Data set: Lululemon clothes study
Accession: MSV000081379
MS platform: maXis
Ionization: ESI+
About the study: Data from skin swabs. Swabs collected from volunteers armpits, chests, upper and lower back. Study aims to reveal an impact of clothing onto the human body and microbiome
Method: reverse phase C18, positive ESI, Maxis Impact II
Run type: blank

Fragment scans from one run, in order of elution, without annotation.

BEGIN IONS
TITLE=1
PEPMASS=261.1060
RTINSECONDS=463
111.0309 51
130.9817 188
133.1099 162
184.1045 179
244.1808 230
256.8861 162
261.1081 999
END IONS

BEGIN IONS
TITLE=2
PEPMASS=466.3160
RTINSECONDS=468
81.0026 65
81.0330 88
97.0635 67
97.1028 65
101.0972 69
115.1122 187
117.0727 58
117.0874 65
173.1542 129
191.1068 67
194.0833 62
197.1331 60
198.1074 69
213.0819 53
214.1516 99
221.1274 60
225.1105 55
231.1969 125
251.2401 81
330.1929 76
338.3560 62
369.2560 113
385.2612 58
429.2783 92
448.2889 58
455.8266 76
461.2766 55
464.3441 62
466.3190 999
END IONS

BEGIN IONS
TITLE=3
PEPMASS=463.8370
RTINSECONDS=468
81.0313 262
105.0701 303
115.0925 303
115.1110 999
116.1139 242
117.0923 383
131.1098 242
173.1534 686
174.1641 252
175.1142 232
175.1333 262
185.1360 474
191.1646 242
214.1543 313
233.1807 272
268.9502 252
272.1998 272
307.2366 454
389.2428 262
403.3638 293
429.3047 272
455.3420 242
456.8178 313
END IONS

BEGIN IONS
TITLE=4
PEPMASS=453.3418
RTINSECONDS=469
76.0775 198
81.0308 587
99.0798 293
101.0432 293
101.0927 238
115.1128 753
117.0920 936
118.0938 238
119.0985 214
135.0890 190
135.1052 285
157.1204 262
173.1525 999
173.1800 278
174.1536 246
175.0931 182
175.1316 904
176.1314 230
181.0670 190
231.1945 404
233.1736 523
233.1985 270
249.2101 341
269.2279 198
289.2346 198
291.2199 309
311.2219 198
318.0464 238
348.2774 254
369.2560 190
371.2410 333
415.3871 190
417.3335 198
426.3236 230
428.3078 198
451.3096 190
END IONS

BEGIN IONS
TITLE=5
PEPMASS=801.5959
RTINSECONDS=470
76.0773 115
77.0356 133
81.0293 112
93.0695 108
115.0730 97
115.1122 426
117.0918 325
173.1521 999
174.1562 112
175.1333 231
189.1466 115
191.1669 123
192.1567 101
205.0908 115
231.1963 227
232.2349 97
233.1754 263
234.1843 137
249.2119 123
291.2221 105
299.2426 105
320.2408 101
327.7541 112
349.2777 97
384.1198 105
385.8156 112
396.3146 105
422.3557 101
423.1951 115
514.2095 108
612.4690 105
717.5206 119
731.6835 101
771.2094 119
783.4801 101
793.5683 141
END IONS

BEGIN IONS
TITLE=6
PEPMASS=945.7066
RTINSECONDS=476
77.0584 98
115.0753 124
115.1116 422
117.0917 117
144.0896 82
159.1410 101
173.1536 999
174.1034 92
174.1585 92
175.1340 184
191.1671 193
192.1623 114
193.1686 98
217.1033 89
223.0978 82
231.1969 568
233.1815 89
249.2027 216
250.2022 101
289.2386 244
291.2155 120
293.2279 89
307.2412 159
315.2252 82
344.9850 86
347.2843 108
366.2995 101
405.3231 136
437.2266 108
481.3789 95
563.4240 98
581.3667 86
603.3905 86
627.4091 98
689.4957 89
945.7003 257
END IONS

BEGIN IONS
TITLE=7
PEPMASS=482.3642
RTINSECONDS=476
81.0312 119
83.0822 107
101.0971 136
115.0760 304
115.1117 542
117.0915 736
118.0941 144
127.0417 132
134.1138 119
135.1009 107
173.1194 173
173.1534 999
174.1533 214
175.1299 317
177.0907 123
186.1234 111
214.1585 127
231.1931 362
232.1926 119
233.1464 127
233.1729 189
235.1577 140
235.1821 222
249.1858 193
249.2123 111
267.1370 111
289.2384 173
292.2237 111
308.2458 123
309.2336 230
315.2146 152
371.2418 218
429.2747 115
429.3051 123
466.3496 144
480.3963 111
END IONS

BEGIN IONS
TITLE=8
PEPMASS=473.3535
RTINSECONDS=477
97.0693 105
99.0848 82
101.0970 116
115.0432 109
115.0723 176
115.1118 135
117.0145 97
117.0902 999
117.1201 82
118.0925 123
135.1003 86
153.0948 94
173.1089 109
173.1272 101
173.1528 333
174.1387 120
174.1582 150
175.1086 90
175.1318 509
176.1114 82
183.0659 82
191.1297 135
217.1971 101
231.1952 150
233.0308 120
233.1705 322
235.1759 112
247.1935 90
251.0461 94
291.2115 94
291.2747 109
349.2610 116
352.7328 94
363.1668 101
407.3003 101
411.3212 131
END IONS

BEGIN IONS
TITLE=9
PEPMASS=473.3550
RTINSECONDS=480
101.0949 157
102.1006 122
109.0880 100
115.1106 589
116.1157 157
117.0914 720
117.1308 126
117.9361 109
118.0724 109
133.0732 140
135.1048 126
160.1473 105
173.1539 270
175.1075 157
175.1308 999
175.1559 100
176.1562 135
177.1408 131
203.1644 175
233.1743 572
233.2113 109
233.7912 135
251.0468 96
265.1353 113
268.1759 131
291.2168 109
307.1136 205
309.1901 113
310.2415 96
349.2775 100
363.3017 118
367.2563 122
402.2235 144
437.2469 105
453.3244 122
466.3490 105
END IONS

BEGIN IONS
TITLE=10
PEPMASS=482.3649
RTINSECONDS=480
81.0316 245
101.0981 111
102.0986 68
115.0758 129
115.1116 822
116.1149 76
117.0916 957
131.1368 76
136.1081 77
173.1532 999
174.1593 100
175.1332 802
176.1363 76
185.1355 72
189.1539 157
191.1234 125
193.1434 90
214.1553 74
231.1957 324
232.1967 105
233.1726 562
234.1790 129
249.2054 98
251.1799 109
269.1552 79
289.2415 88
291.2182 118
311.2245 77
347.2715 72
349.2570 135
371.2390 94
387.2131 83
387.2665 120
429.2773 85
463.3635 87
465.3498 105
END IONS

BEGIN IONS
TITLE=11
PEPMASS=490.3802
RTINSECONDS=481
81.0220 191
115.1119 999
116.1156 205
117.0912 666
173.1526 921
174.1399 177
174.1571 205
175.1331 290
213.9570 205
214.1570 524
215.1413 213
231.1933 631
232.2104 354
251.1837 184
270.2147 248
272.1968 269
289.2360 184
290.2234 213
291.2082 241
313.1913 170
387.2663 177
429.2810 305
449.2839 177
453.3581 241
463.3003 177
465.3472 248
471.7832 241
487.3783 205
487.4442 205
END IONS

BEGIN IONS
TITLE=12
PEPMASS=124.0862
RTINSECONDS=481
124.0885 999
END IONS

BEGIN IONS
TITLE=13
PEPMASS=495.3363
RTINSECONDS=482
81.0323 378
82.0380 201
115.1096 201
115.1349 183
117.0920 292
118.0962 201
149.1265 158
173.0092 225
173.1532 591
173.1926 201
175.1137 183
193.1240 183
197.1102 213
231.1985 244
233.1674 189
249.2138 213
251.0752 195
270.3136 189
311.2104 164
359.1421 158
415.3494 183
428.2118 225
447.2911 158
484.3474 225
487.3197 244
493.3447 353
495.3413 999
END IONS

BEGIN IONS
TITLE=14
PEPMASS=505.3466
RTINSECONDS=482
153.1809 46
182.0863 123
249.1028 269
320.2086 200
325.0734 161
337.0997 207
406.3399 108
420.4341 277
478.3377 123
486.3723 161
488.3727 184
502.3118 154
502.3922 108
503.3321 246
503.4149 100
505.3466 999
END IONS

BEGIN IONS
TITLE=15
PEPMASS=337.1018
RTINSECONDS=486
143.0330 110
144.8943 37
199.0084 158
201.0560 177
296.3362 177
334.2988 116
334.9618 79
337.1066 999
END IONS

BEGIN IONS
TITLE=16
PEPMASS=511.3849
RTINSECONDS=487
81.0314 165
101.0956 340
113.0571 165
115.1123 860
117.0916 685
157.1205 273
159.1482 293
173.1536 999
174.1575 371
175.1339 705
176.1400 155
177.1150 211
188.9082 155
189.1573 160
191.1565 160
231.1974 293
233.1749 540
233.2200 155
249.2016 237
252.1850 170
254.1369 175
255.2365 160
269.7185 211
289.2349 242
349.2542 170
353.2165 160
365.2873 170
369.2603 180
371.2418 268
405.3275 180
423.3481 175
427.2991 160
438.3611 170
508.5174 160
508.5452 340
509.5484 232
END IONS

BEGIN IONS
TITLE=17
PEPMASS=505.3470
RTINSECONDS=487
99.0831 112
115.1122 91
117.0914 501
118.0988 79
135.1030 112
173.1483 108
174.8931 41
175.1117 120
175.1367 133
219.1775 70
227.1141 104
231.1686 83
233.0771 112
265.1331 124
279.1835 75
281.1435 58
309.1913 91
317.1701 91
343.1242 91
360.3106 58
390.1592 79
431.9759 100
443.2657 50
457.2781 62
463.3521 129
487.3848 62
503.1621 83
503.2560 75
503.3604 95
505.3501 999
END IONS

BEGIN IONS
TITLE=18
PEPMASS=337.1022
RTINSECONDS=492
133.0847 179
197.1018 210
319.2863 99
321.1393 160
337.1046 999
END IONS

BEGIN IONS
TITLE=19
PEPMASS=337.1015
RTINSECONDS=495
208.9159 85
281.0992 122
293.2921 127
298.3098 108
319.2296 113
322.0789 104
333.8828 94
334.8514 160
335.2050 94
335.2888 104
337.1053 999
END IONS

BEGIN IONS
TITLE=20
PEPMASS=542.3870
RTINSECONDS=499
81.0312 103
99.0824 49
101.0985 90
115.0744 129
115.1120 758
116.1149 77
117.0911 551
118.0939 45
135.1031 68
159.1384 47
173.1532 999
173.1824 55
174.1565 146
175.1331 413
176.1332 64
193.1412 45
214.1551 103
231.1952 309
233.1733 270
234.1776 65
272.1925 48
289.2416 68
291.2135 69
307.2496 46
309.2388 53
347.2785 142
349.2595 44
367.2758 43
369.2598 95
371.2389 104
427.3052 64
429.2745 71
430.2905 53
445.3144 46
463.3504 48
482.3730 49
END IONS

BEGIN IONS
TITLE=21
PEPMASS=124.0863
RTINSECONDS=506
97.5385 40
124.0862 999
END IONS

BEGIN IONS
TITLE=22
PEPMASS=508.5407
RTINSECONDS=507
83.0856 144
172.0438 72
201.0070 125
209.1257 154
227.1250 91
229.1463 82
254.2182 149
256.1779 106
256.2510 82
268.1789 130
284.3007 159
306.2414 67
319.0475 82
337.1030 82
447.2851 115
493.3910 91
504.8720 48
505.2390 154
505.3106 67
506.3228 125
508.5429 999
END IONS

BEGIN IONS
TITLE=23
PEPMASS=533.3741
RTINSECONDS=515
81.0293 157
113.0568 162
138.8362 32
167.0345 103
197.1103 157
245.1343 92
249.1133 151
263.1482 103
267.1563 140
278.2085 178
291.1235 130
296.8566 70
411.3574 70
476.1671 81
531.3744 103
533.3798 999
END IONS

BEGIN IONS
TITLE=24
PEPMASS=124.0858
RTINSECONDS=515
83.0604 131
124.0877 999
END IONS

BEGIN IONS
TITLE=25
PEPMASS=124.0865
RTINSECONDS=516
123.0933 278
123.1220 111
123.8744 86
124.0695 204
124.0878 999
END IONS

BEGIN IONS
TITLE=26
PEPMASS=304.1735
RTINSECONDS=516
113.0579 999
114.0777 303
149.1340 223
212.8811 232
238.8645 187
258.8792 143
261.9034 232
279.9022 196
281.9047 196
284.9121 196
287.1417 232
END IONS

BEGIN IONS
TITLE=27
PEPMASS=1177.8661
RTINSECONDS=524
97.0633 171
101.0970 185
115.1111 856
117.0942 264
173.1534 999
173.1901 228
174.1428 193
175.1455 178
191.1532 207
223.1304 293
229.1859 157
231.2017 178
233.1646 250
235.1973 193
249.2485 171
289.2390 371
291.2119 150
307.2446 257
324.0977 271
348.2773 185
349.2517 164
365.2881 385
366.1240 178
386.2461 193
405.3532 200
407.2962 178
408.1728 193
422.2698 185
425.3041 164
465.3436 185
466.3451 171
515.2805 171
599.4410 157
611.1047 185
621.4222 178
1177.8746 314
END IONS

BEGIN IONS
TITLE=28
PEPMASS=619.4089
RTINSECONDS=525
76.0756 624
101.1050 520
108.0876 520
117.0791 812
117.0933 603
139.0851 541
167.0757 708
173.1502 541
174.1559 958
183.1063 500
190.8807 916
213.2181 749
229.9855 520
231.2021 603
247.0620 624
269.9074 520
282.2494 999
283.2596 541
284.2566 541
285.2581 562
291.2081 500
295.2735 520
308.1477 624
324.2950 500
369.2783 895
375.2223 645
383.3279 708
393.3680 520
393.9632 562
411.3676 520
437.7929 624
505.3922 666
523.4041 500
617.4009 583
617.4454 645
617.9050 666
END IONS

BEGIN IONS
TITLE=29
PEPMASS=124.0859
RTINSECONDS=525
123.0751 125
123.0914 299
123.9518 81
124.0361 137
124.0869 999
END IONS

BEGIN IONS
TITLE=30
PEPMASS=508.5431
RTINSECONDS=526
156.0782 101
175.1119 135
228.2371 145
247.1338 92
256.2635 299
266.2813 111
267.1432 145
270.3164 116
281.1792 53
284.2795 116
284.2913 101
284.3013 154
285.2982 92
319.8061 101
345.1881 101
361.0392 82
443.5408 140
492.4477 82
493.3762 116
505.0472 63
506.3997 121
506.4400 125
506.5386 106
508.5462 999
END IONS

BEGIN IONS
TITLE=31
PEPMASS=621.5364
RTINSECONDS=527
99.0787 74
102.0945 64
108.0877 77
115.0729 77
115.1129 260
117.0915 138
118.0982 82
173.1493 96
175.1322 159
197.0989 80
212.8893 64
213.1450 58
224.1665 72
225.1575 106
233.1700 114
234.1870 80
236.2395 120
247.9890 64
265.1222 69
270.9189 85
276.0102 85
283.9272 114
309.1759 66
310.9186 66
313.1983 56
341.3064 61
368.2757 56
382.3103 53
529.4208 56
553.3898 69
558.4280 69
573.3504 56
618.4412 69
619.4349 109
621.5410 999
END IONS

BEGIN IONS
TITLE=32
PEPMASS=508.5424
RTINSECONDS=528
117.0919 154
145.1023 177
155.8468 34
175.0951 91
177.1062 154
191.1088 143
201.1737 126
256.2449 126
257.2596 103
261.1133 103
267.1234 103
267.1559 126
268.3029 177
284.3020 148
284.3127 177
340.3505 103
375.1946 103
400.1092 34
435.1046 97
464.7287 97
475.2325 205
493.1678 120
497.7824 143
505.4003 114
505.7003 160
506.1348 97
506.3041 80
508.5456 999
END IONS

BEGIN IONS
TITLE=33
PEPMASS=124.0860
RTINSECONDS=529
123.0883 213
123.1237 166
124.0880 999
124.1755 83
END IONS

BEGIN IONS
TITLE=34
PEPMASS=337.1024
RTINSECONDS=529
181.0902 163
183.1731 126
213.9509 50
221.1085 101
277.1259 157
312.8701 126
317.1540 157
321.0565 88
335.2259 132
335.2660 151
337.1041 999
END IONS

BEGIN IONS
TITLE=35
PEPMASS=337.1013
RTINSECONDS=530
230.9314 180
265.1318 243
335.1897 252
335.2262 207
337.1042 999
END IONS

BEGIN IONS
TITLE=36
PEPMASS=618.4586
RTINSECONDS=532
83.0858 68
95.0919 61
99.0737 116
101.0963 199
115.0743 160
115.1111 758
117.0908 852
118.0955 125
121.0952 57
133.1051 63
157.1221 88
159.1348 70
173.1213 88
173.1532 921
174.1559 98
175.1024 61
175.1337 999
175.1684 68
231.1634 116
231.1934 138
233.1749 459
234.1754 197
235.1882 68
249.2047 96
275.2140 59
282.9455 61
283.2646 59
291.2160 286
311.2940 76
326.3210 63
349.2633 88
369.2823 83
407.3527 61
425.3089 72
483.3699 61
581.4213 74
END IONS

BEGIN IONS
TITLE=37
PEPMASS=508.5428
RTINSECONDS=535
157.1174 75
207.1004 78
256.2618 124
266.7949 42
284.3004 85
310.1257 95
331.1552 59
332.6608 49
347.2148 85
396.3737 101
508.5413 999
END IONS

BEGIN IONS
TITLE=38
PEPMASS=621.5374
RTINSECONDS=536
99.0807 98
109.0630 136
109.1088 102
115.0716 102
115.1120 305
117.0907 354
117.1199 147
118.0939 128
119.0981 109
139.1107 109
141.1286 113
173.1254 128
173.1550 207
174.1530 113
175.1314 313
176.1368 200
195.1467 117
203.1729 113
206.1386 102
231.1931 158
233.1741 309
234.1824 109
245.9298 140
251.2487 132
276.2254 113
284.2630 117
295.1500 113
309.2250 136
368.2988 140
389.2180 106
397.3813 98
447.2896 109
525.3690 98
581.4377 113
619.3730 113
621.5426 999
END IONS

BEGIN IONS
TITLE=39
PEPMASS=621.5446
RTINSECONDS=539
87.0797 179
99.0767 112
115.1080 170
117.0921 264
118.0917 170
157.1148 143
175.0951 152
175.1320 125
190.9684 121
195.1160 139
231.1978 99
233.1722 130
250.2489 112
250.9140 116
269.2530 112
273.1688 112
287.9513 112
289.9486 107
291.2179 103
295.2593 116
309.2773 143
313.2687 143
321.2925 193
326.2986 143
329.9529 107
389.2413 139
393.9691 134
411.2840 125
434.9799 130
475.9925 112
527.3333 107
543.4329 116
605.5386 116
610.4391 148
619.4371 116
621.5388 999
END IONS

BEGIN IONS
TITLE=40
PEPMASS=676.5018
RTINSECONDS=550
87.0453 124
101.0949 193
115.0744 282
115.1124 403
117.0914 999
118.0934 179
119.0958 103
134.1226 103
135.1016 117
157.1208 193
160.1420 100
173.1519 768
173.2238 103
174.1397 103
175.1334 389
176.1356 207
231.1933 176
233.1062 124
233.1414 127
233.1743 245
234.1791 121
267.2274 138
291.2182 110
292.2010 100
297.2802 110
298.2693 200
311.2943 96
342.7904 110
360.3200 117
407.3094 141
435.3245 127
635.4409 134
658.6746 100
673.4968 100
673.5645 103
674.5182 103
END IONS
